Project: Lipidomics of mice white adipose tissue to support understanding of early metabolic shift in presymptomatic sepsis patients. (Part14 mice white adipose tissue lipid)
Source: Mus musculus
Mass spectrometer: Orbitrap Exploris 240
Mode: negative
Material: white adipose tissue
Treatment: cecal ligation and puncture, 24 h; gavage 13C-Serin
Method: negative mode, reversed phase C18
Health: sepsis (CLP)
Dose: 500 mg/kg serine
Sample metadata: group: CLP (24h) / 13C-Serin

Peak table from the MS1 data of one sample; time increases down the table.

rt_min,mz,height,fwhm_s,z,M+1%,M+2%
1.35,499.072,4.1e5,3,1,42,69
1.35,742.181,4.1e5,3,1,64,38
1.35,463.095,4.1e5,3,-,-,-
1.35,493.242,3.6e5,32,1,28,-
1.35,480.309,3.6e5,4,1,27,-
1.35,464.095,2.3e5,3,1,50,-
1.35,563.069,2.3e5,4,1,34,-
1.35,347.171,2.2e5,3,-,-,-
1.35,738.275,2.2e5,5,1,39,-
1.35,430.024,2.0e5,4,-,-,-
1.35,530.023,2.0e5,5,1,45,-
1.35,587.959,2.0e5,4,1,39,-
1.35,819.181,1.9e5,3,1,71,-
1.35,509.100,1.9e5,3,-,-,-
1.35,818.179,1.8e5,3,-,-,-
1.35,592.022,1.7e5,3,1,50,-
1.35,579.061,1.5e5,3,1,59,-
1.35,592.292,1.5e5,5,-,-,-
1.35,435.184,1.5e5,3,-,-,-
1.35,526.091,1.4e5,3,-,-,-
1.35,676.305,1.4e5,4,-,-,-
1.35,434.064,1.4e5,4,-,-,-
1.36,298.047,7.4e5,5,-,-,-
1.36,221.025,4.9e5,30,-,-,-
1.36,582.000,3.3e5,5,1,39,40
1.36,571.972,2.4e5,6,1,42,44
1.36,425.155,2.0e5,4,-,-,-
1.36,427.152,1.7e5,3,-,-,-
1.36,422.267,1.7e5,4,-,-,-
1.36,685.253,1.7e5,3,-,-,-
1.36,301.166,1.5e5,3,-,-,-
1.37,528.309,6.4e5,3,1,30,28
1.37,346.018,1.6e5,20,-,-,-
1.38,522.086,2.9e5,3,1,33,-
1.38,512.963,2.1e5,6,-,-,-
1.39,563.033,8.3e5,3,1,39,25
1.39,581.957,8.0e5,3,1,49,66
1.39,591.986,6.6e5,3,1,49,35
1.39,493.133,5.8e5,4,1,30,-
1.39,512.057,5.1e5,3,1,33,43
1.39,225.008,3.1e5,5,-,-,-
1.39,502.029,2.4e5,3,-,-,-
1.39,504.027,2.1e5,3,-,-,-
1.39,377.164,1.9e5,5,-,-,-
1.39,571.929,1.8e5,3,-,-,-
1.39,549.015,1.8e5,3,-,-,-
1.39,567.941,1.5e5,3,-,-,-
1.40,447.064,3.7e5,5,-,-,-
1.40,608.251,1.4e5,5,-,-,-
1.41,203.074,2.7e5,3,-,-,-
1.41,902.132,2.6e5,3,1,91,58
1.41,572.384,2.3e5,4,-,-,-
1.41,688.039,1.7e5,4,1,64,73
1.41,201.071,1.7e5,3,-,-,-
1.41,551.013,1.6e5,3,-,-,-
1.41,641.377,1.5e5,4,-,-,-
1.41,703.348,1.5e5,5,-,-,-
1.42,645.992,9.7e5,5,1,49,61
1.42,656.021,8.0e5,4,1,55,38
1.42,604.042,6.8e5,4,1,45,-
1.42,203.087,6.0e5,4,-,-,-
1.42,240.059,5.0e5,3,-,-,-
1.42,224.027,4.4e5,3,-,-,-
1.42,621.091,4.3e5,5,1,50,40
1.42,619.016,3.9e5,4,-,-,-
1.42,674.025,3.6e5,4,1,47,33
1.42,549.091,3.2e5,5,1,44,92
1.42,621.957,2.9e5,5,1,45,98
1.42,620.091,2.7e5,4,-,-,-
1.42,645.073,2.6e5,5,1,60,22
1.42,593.097,2.6e5,3,1,46,-
1.42,640.016,2.5e5,4,1,51,50
1.42,696.304,2.5e5,4,1,38,-
1.42,974.155,2.4e5,3,1,67,-
1.42,623.027,2.2e5,4,1,56,-
1.42,487.112,1.9e5,3,-,-,-
1.42,698.068,1.7e5,3,-,-,-
1.42,650.046,1.7e5,4,-,-,-
1.42,649.987,1.5e5,3,-,-,-
1.43,594.014,8.2e5,4,1,46,-
1.43,993.202,5.6e5,3,1,85,86
1.43,463.095,4.6e5,3,1,41,-
1.43,627.067,3.9e5,4,1,55,34
1.43,497.092,3.6e5,3,1,40,45
1.43,225.025,3.4e5,3,-,-,-
1.43,241.056,3.1e5,4,-,-,-
1.43,583.985,2.6e5,5,1,47,-
1.43,663.997,2.0e5,5,1,54,82
1.43,509.100,1.9e5,3,-,-,-
1.43,750.182,1.8e5,3,-,-,-
1.43,625.952,1.5e5,5,-,-,-
1.45,760.210,1.4e5,4,-,-,-
1.46,608.989,2.8e5,5,1,41,69
1.46,556.303,1.7e5,3,-,-,-
1.48,485.338,6.1e5,4,1,28,4
1.49,677.981,8.7e5,3,-,-,-
1.49,408.092,3.8e5,4,1,17,58
1.49,506.289,3.6e5,4,1,37,-
1.51,462.080,8.4e5,3,1,22,93
1.51,447.064,3.9e5,3,1,41,30
1.51,225.008,3.7e5,3,-,-,-
1.51,466.073,2.5e5,3,1,21,-
1.51,436.132,2.1e5,3,-,-,-
1.51,417.207,2.0e5,3,1,21,-
1.51,430.096,1.5e5,3,-,-,-
1.52,581.957,9.9e5,4,1,41,59
1.52,563.033,8.9e5,4,1,40,28
1.52,591.986,7.7e5,4,1,49,28
1.52,524.335,3.7e5,5,1,30,-
1.52,571.928,1.9e5,5,1,45,89
1.52,489.277,1.7e5,3,1,40,-
1.54,627.982,1.5e5,3,1,44,69
1.58,655.061,2.9e5,4,1,51,33
1.58,673.987,2.4e5,4,1,52,57
1.58,234.761,1.5e5,29,-,-,-
1.58,684.016,1.4e5,3,1,50,28
1.58,665.955,1.4e5,5,1,48,33
1.60,502.137,1.9e5,32,1,25,58
1.60,554.346,1.7e5,5,1,29,-
1.65,219.175,3.5e5,5,1,18,-
1.66,618.158,2.8e5,4,1,26,77
1.68,628.187,1.5e5,4,-,-,-
1.69,217.866,2.9e5,32,-,-,-
1.69,683.057,2.4e5,4,1,53,33
1.69,567.088,1.6e5,4,1,49,36
1.69,691.953,1.5e5,3,1,50,90
1.70,462.299,2.3e5,5,1,25,-
1.71,215.868,4.4e5,32,-,-,-
1.71,231.917,1.5e5,32,-,-,-
1.72,221.842,4.8e5,33,-,-,-
1.72,205.840,4.2e5,32,-,-,-
1.72,255.822,1.5e5,32,-,-,-
1.73,219.845,7.4e5,33,-,-,-
1.73,417.188,2.2e5,5,1,25,-
1.73,229.920,2.0e5,32,-,-,-
1.73,533.040,1.8e5,4,1,42,29
1.73,261.892,1.5e5,32,-,-,-
1.78,596.010,3.6e5,7,1,42,55
1.78,606.038,2.0e5,7,1,54,-
1.79,232.764,2.2e5,42,-,-,-
1.81,481.969,1.1e6,4,1,30,80
1.81,445.079,4.8e5,4,-,-,-
1.81,541.980,3.1e5,4,1,35,55
1.81,341.049,2.9e5,34,-,-,-
1.81,506.050,2.5e5,4,1,40,50
1.81,516.079,2.4e5,4,1,53,22
1.81,485.964,2.3e5,4,1,27,-
1.81,552.009,2.1e5,3,1,41,30
1.81,440.027,2.0e5,4,1,38,27
1.81,257.819,1.5e5,40,-,-,-
1.81,440.119,1.5e5,3,-,-,-
1.81,490.002,1.4e5,4,1,17,-
1.82,207.837,4.5e5,32,-,-,-
1.82,581.994,3.0e5,5,1,54,62
1.82,303.939,1.6e5,28,-,-,-
1.82,204.974,1.4e5,32,-,-,-
1.83,563.069,2.5e5,5,1,44,30
1.83,626.002,2.1e5,5,1,58,75
1.83,607.077,1.8e5,4,1,52,31
1.83,209.834,1.4e5,32,-,-,-
1.87,446.085,6.4e5,4,1,22,92
1.87,229.874,2.0e5,34,-,-,-
1.87,450.079,1.9e5,6,1,17,-
1.87,414.102,1.4e5,4,1,25,-
1.89,666.005,1.8e5,4,1,47,39
1.89,401.212,1.6e5,4,1,18,-
1.90,225.897,4.4e5,12,-,-,-
1.90,239.949,3.8e5,8,-,-,-
1.92,636.349,2.3e5,5,1,29,-
1.92,698.319,1.9e5,5,1,34,-
1.93,438.059,4.4e5,4,1,20,92
1.96,441.301,1.9e5,5,-,-,-
1.97,596.010,5.8e5,6,1,56,62
1.97,577.084,5.3e5,6,1,45,35
1.97,606.038,2.8e5,7,1,47,30
1.97,655.976,2.3e5,3,1,51,58
1.97,585.980,2.1e5,2,1,49,95
1.97,637.053,2.1e5,5,-,-,-
1.97,436.123,1.9e5,9,-,-,-
1.99,695.976,6.8e5,3,1,52,-
1.99,683.006,5.7e5,4,1,43,57
1.99,693.035,3.1e5,5,1,55,54
1.99,371.065,2.9e5,5,1,28,26
1.99,738.015,2.7e5,4,-,-,-
1.99,739.016,2.4e5,3,-,-,-
1.99,625.031,1.5e5,3,-,-,-
2.01,1141.239,9.2e5,3,-,-,-
2.01,697.973,8.2e5,3,1,57,56
2.01,668.032,7.5e5,5,1,56,-
2.01,203.087,7.0e5,4,-,-,-
2.01,658.004,4.4e5,5,1,55,-
2.01,623.108,3.3e5,4,-,-,-
2.01,719.092,3.3e5,5,1,51,54
2.01,625.105,2.6e5,5,-,-,-
2.01,1123.192,2.6e5,3,-,-,-
2.01,299.026,2.3e5,5,-,-,-
2.01,762.057,1.9e5,5,-,-,-
2.01,740.013,1.9e5,5,-,-,-
2.01,1122.193,1.8e5,3,-,-,-
2.01,714.035,1.8e5,3,1,64,74
2.01,694.109,1.8e5,5,-,-,-
2.01,763.058,1.6e5,3,-,-,-
2.01,227.495,1.5e5,4,-,-,-
2.01,764.056,1.5e5,5,-,-,-
2.02,571.111,1.1e6,5,1,52,75
2.02,720.011,1.0e6,5,1,54,58
2.02,241.056,9.7e5,4,-,-,-
2.02,224.027,7.5e5,4,1,18,-
2.02,225.025,6.5e5,4,-,-,-
2.02,730.039,5.9e5,5,1,50,47
2.02,297.047,5.6e5,5,1,24,-
2.02,701.085,4.7e5,5,1,57,49
2.02,607.138,4.3e5,3,1,51,23
2.02,678.061,4.1e5,5,1,50,-
2.02,561.132,3.3e5,5,1,59,40
2.02,667.115,3.0e5,5,1,45,34
2.02,203.074,2.8e5,4,-,-,-
2.02,748.044,2.7e5,5,1,74,-
2.02,610.267,2.7e5,4,1,41,-
2.02,695.109,2.6e5,5,-,-,-
2.02,624.109,2.2e5,4,-,-,-
2.02,696.110,2.1e5,5,1,64,-
2.02,626.105,2.0e5,4,-,-,-
2.02,697.047,1.7e5,5,-,-,-
2.02,343.994,1.6e5,5,-,-,-
2.02,635.059,1.5e5,3,-,-,-
2.02,255.770,1.5e5,5,-,-,-
2.02,698.049,1.4e5,4,-,-,-
2.02,321.904,1.4e5,15,-,-,-
2.03,548.297,2.3e5,5,1,44,-
2.03,693.134,1.9e5,3,-,-,-
2.04,952.263,4.3e5,3,1,59,72
2.04,962.290,3.3e5,3,1,90,-
2.04,933.337,2.1e5,3,-,-,-
2.04,935.336,1.6e5,2,-,-,-
2.05,474.192,5.2e5,4,1,22,-
2.05,488.074,4.3e5,4,1,27,101
2.05,889.370,3.0e5,3,1,57,36
2.05,498.103,2.0e5,3,1,30,75
2.05,489.207,1.4e5,3,-,-,-
2.06,464.163,1.1e6,4,1,22,30
2.06,445.239,4.6e5,4,-,-,-
2.06,523.062,3.0e5,4,1,44,35
2.06,458.128,2.2e5,3,-,-,-
2.06,417.244,1.6e5,3,-,-,-
2.06,491.114,1.5e5,4,-,-,-
2.06,452.139,1.5e5,4,-,-,-
2.07,429.266,1.4e5,4,-,-,-
2.09,438.139,1.4e5,4,-,-,-
2.10,221.842,4.6e5,6,-,-,-
2.10,205.840,3.1e5,6,-,-,-
2.10,207.837,3.1e5,5,-,-,-
2.10,341.049,2.6e5,5,-,-,-
2.10,596.009,2.0e5,3,1,47,58
2.10,577.084,1.6e5,4,1,55,20
2.10,229.921,1.5e5,7,-,-,-
2.10,255.822,1.4e5,6,-,-,-
2.11,219.845,6.2e5,6,-,-,-
2.11,215.868,3.6e5,5,-,-,-
2.11,217.866,2.2e5,7,-,-,-
2.11,261.892,1.7e5,5,-,-,-
2.11,229.874,1.7e5,7,-,-,-
2.14,494.105,8.1e5,3,1,22,14
2.14,671.099,2.4e5,3,1,69,48
2.14,517.241,1.4e5,3,-,-,-
2.15,371.066,4.4e5,5,1,31,20
2.15,595.101,2.6e5,5,1,56,33
2.15,523.061,2.0e5,3,1,53,-
2.16,417.244,6.5e5,5,-,-,-
2.16,429.266,2.6e5,7,-,-,-
2.16,734.107,1.8e5,5,1,25,-
2.16,804.398,1.7e5,5,-,-,-
2.17,421.226,8.7e5,5,1,24,-
2.17,474.192,6.8e5,5,1,28,5
2.17,339.200,6.7e5,5,1,22,-
2.17,752.510,5.8e5,3,1,50,-
2.17,297.153,5.8e5,5,1,17,8
2.17,604.150,5.7e5,5,1,30,-
2.17,735.520,4.2e5,3,1,41,-
2.17,265.148,4.2e5,5,1,9,-
2.17,277.184,3.8e5,5,1,18,-
2.17,291.200,3.1e5,4,1,19,-
2.17,429.195,3.0e5,5,1,37,-
2.17,683.504,2.7e5,4,1,36,10
2.17,434.872,2.3e5,67,-,-,-
2.17,365.246,2.0e5,3,-,-,-
2.17,293.179,2.0e5,5,1,20,-
2.17,751.514,1.5e5,3,-,-,-
2.17,1358.055,1.4e5,3,1,74,-
2.18,530.325,6.6e5,5,1,32,-
2.18,672.137,4.6e5,5,1,29,6
2.18,309.174,1.9e5,5,1,21,-
2.18,740.124,1.8e5,5,1,33,-
2.18,305.215,1.7e5,5,1,19,-
2.18,620.123,1.5e5,5,-,-,-
2.18,802.094,1.5e5,5,1,26,-
2.19,801.399,2.3e5,5,1,66,-
2.19,248.900,2.2e5,6,-,-,-
2.19,447.244,1.9e5,5,-,-,-
2.19,513.226,1.7e5,6,-,-,-
2.20,542.179,3.1e5,7,1,30,-
2.20,803.396,2.9e5,5,-,-,-
2.20,495.221,2.8e5,7,-,-,-
2.20,805.395,2.4e5,5,1,44,41
2.21,458.128,5.1e5,5,1,22,-
2.21,452.139,2.9e5,5,1,23,-
2.22,494.105,6.7e5,5,1,23,12
2.22,465.207,4.0e5,4,1,25,-
2.22,517.240,1.6e5,5,1,24,-
2.22,477.140,1.6e5,5,-,-,-
2.23,557.059,5.7e5,3,1,45,62
2.23,299.026,5.6e5,3,-,-,-
2.23,507.121,5.6e5,4,1,41,26
2.23,494.160,2.6e5,4,1,28,-
2.23,432.161,2.0e5,3,1,37,-
2.25,464.074,5.6e5,4,1,21,91
2.25,635.075,5.2e5,4,1,51,21
2.25,474.103,4.2e5,4,1,26,65
2.25,666.005,2.9e5,4,1,47,33
2.25,484.132,2.3e5,5,1,26,31
2.25,584.078,1.8e5,3,1,53,-
2.25,468.068,1.6e5,4,-,-,-
2.25,515.189,1.4e5,5,1,39,-
2.26,655.976,3.3e5,4,1,50,62
2.26,637.048,2.4e5,4,1,54,36
2.27,424.124,2.2e5,4,1,25,62
2.28,447.064,5.7e5,3,1,34,24
2.28,785.093,2.5e5,3,1,59,-
2.28,816.021,1.6e5,4,1,58,51
2.29,682.035,2.1e5,3,1,28,32
2.29,805.992,2.0e5,4,1,80,83
2.30,672.005,2.7e5,3,1,59,75
2.30,653.079,2.3e5,4,1,48,33
2.35,583.985,5.4e5,3,1,43,-
2.35,464.314,4.8e5,5,-,-,-
2.35,608.987,4.2e5,3,1,59,-
2.35,663.997,3.1e5,3,-,-,-
2.35,623.954,2.9e5,3,-,-,-
2.35,621.957,2.8e5,3,-,-,-
2.35,201.071,2.0e5,5,-,-,-
2.35,621.091,1.8e5,5,-,-,-
2.35,621.013,1.6e5,3,-,-,-
2.36,203.087,7.9e5,5,-,-,-
2.36,594.014,7.4e5,4,1,51,-
2.36,549.090,7.4e5,3,1,41,56
2.36,501.087,6.5e5,4,1,38,-
2.36,645.991,5.9e5,4,1,44,72
2.36,610.062,3.9e5,5,1,39,44
2.36,591.137,3.5e5,3,1,45,-
2.36,619.016,3.3e5,4,-,-,-
2.36,551.010,3.1e5,4,-,-,-
2.36,203.074,2.9e5,5,-,-,-
2.36,604.043,2.7e5,4,-,-,-
2.36,612.999,2.2e5,4,-,-,-
2.36,674.025,2.2e5,3,-,-,-
2.36,620.091,2.0e5,5,-,-,-
2.36,1012.127,2.0e5,3,-,-,-
2.36,544.039,1.7e5,4,-,-,-
2.36,623.029,1.6e5,4,-,-,-
2.36,230.766,1.5e5,11,-,-,-
2.36,227.491,1.4e5,5,-,-,-
2.36,255.770,1.4e5,5,-,-,-
2.36,593.096,1.4e5,5,-,-,-
2.37,923.238,1.1e6,4,1,78,66
2.37,524.111,7.6e5,5,1,40,31
2.37,533.118,3.6e5,5,1,57,43
2.37,656.021,3.1e5,5,1,54,37
2.37,232.764,2.8e5,25,-,-,-
2.37,627.067,2.0e5,5,1,65,-
2.37,553.009,2.0e5,4,-,-,-
2.37,227.495,1.7e5,6,-,-,-
2.37,551.148,1.7e5,5,-,-,-
2.38,811.319,4.6e5,3,1,71,-
2.38,417.071,3.0e5,5,1,45,-
2.38,234.761,1.7e5,27,-,-,-
2.39,408.160,3.7e5,4,1,19,-
2.39,294.885,1.5e5,23,-,-,-
2.40,440.074,1.0e6,4,1,19,87
2.40,567.088,4.7e5,3,1,38,24
2.40,450.103,3.1e5,3,1,34,79
2.40,444.068,2.6e5,5,-,-,-
2.40,221.889,1.8e5,13,-,-,-
2.41,389.076,8.3e5,5,1,24,19
2.41,652.043,3.8e5,4,1,51,35
2.41,219.892,1.7e5,17,-,-,-
2.42,642.015,9.2e5,4,1,44,54
2.42,717.105,9.1e5,4,1,62,44
2.42,631.986,4.9e5,4,-,-,-
2.42,633.984,4.1e5,4,1,33,33
2.42,785.092,4.0e5,3,1,56,-
2.42,805.993,2.9e5,3,1,61,75
2.42,595.095,2.5e5,4,1,35,-
2.42,707.076,2.0e5,4,1,58,80
2.42,373.045,1.7e5,4,1,31,-
2.42,480.150,1.5e5,6,-,-,-
2.42,656.067,1.5e5,3,-,-,-
2.43,651.103,5.1e5,5,1,58,30
2.43,670.028,4.7e5,5,1,55,64
2.43,680.057,2.9e5,5,1,59,36
2.43,445.086,2.1e5,8,-,-,-
